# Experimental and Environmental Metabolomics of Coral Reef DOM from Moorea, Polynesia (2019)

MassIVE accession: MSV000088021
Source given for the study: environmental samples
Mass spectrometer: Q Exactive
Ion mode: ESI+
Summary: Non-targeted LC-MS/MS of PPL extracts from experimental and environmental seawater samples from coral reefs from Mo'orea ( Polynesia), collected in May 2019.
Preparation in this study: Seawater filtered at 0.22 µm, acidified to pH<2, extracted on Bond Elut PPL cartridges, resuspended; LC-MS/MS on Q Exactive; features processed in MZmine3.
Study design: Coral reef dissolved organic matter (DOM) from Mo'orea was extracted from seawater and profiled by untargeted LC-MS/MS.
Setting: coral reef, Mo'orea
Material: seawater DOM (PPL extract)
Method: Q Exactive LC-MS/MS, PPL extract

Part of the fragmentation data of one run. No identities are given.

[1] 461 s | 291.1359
#M/Z, Abund [%]
81.034, 79
81.070, 44
85.065, 34
93.070, 69
95.049, 32
95.086, 43
99.080, 67
107.085, 49
109.101, 40
111.044, 39
119.086, 40
121.065, 100
121.101, 36
123.044, 91
131.086, 38
133.101, 43
135.081, 36
135.117, 36
137.096, 64
141.010, 47
145.101, 41
149.096, 34
157.101, 36
159.117, 36
171.117, 34
172.956, 48
173.081, 58
173.959, 60
195.138, 68
219.138, 60
231.100, 59
231.136, 37
237.148, 47
245.154, 37
273.149, 59
273.184, 47

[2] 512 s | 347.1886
#M/Z, Abund [%]
81.070, 68
83.086, 26
85.065, 25
93.070, 42
95.086, 66
97.101, 25
105.070, 38
107.086, 61
109.065, 43
109.101, 60
111.081, 26
119.086, 50
121.101, 36
123.081, 29
123.117, 35
125.096, 29
131.086, 29
133.101, 53
135.081, 31
137.096, 31
145.102, 27
147.117, 33
149.096, 30
157.101, 37
159.117, 28
161.096, 26
175.112, 27
189.164, 45
280.198, 27
283.169, 34
287.165, 33
301.180, 31
311.164, 27
329.175, 64
329.212, 27
347.185, 100

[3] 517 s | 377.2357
#M/Z, Abund [%]
79.054, 28
81.070, 42
91.054, 22
93.070, 48
95.049, 21
95.086, 55
97.065, 25
105.070, 29
107.086, 42
109.065, 25
109.101, 41
111.026, 21
115.076, 27
119.086, 36
121.101, 41
123.081, 24
125.096, 22
131.086, 28
133.101, 29
135.081, 30
135.117, 21
145.101, 26
147.081, 22
147.117, 31
149.096, 23
157.101, 21
159.117, 21
161.096, 20
163.112, 20
309.188, 21
327.199, 40
341.175, 24
345.210, 39
359.186, 34
359.224, 35
377.235, 100
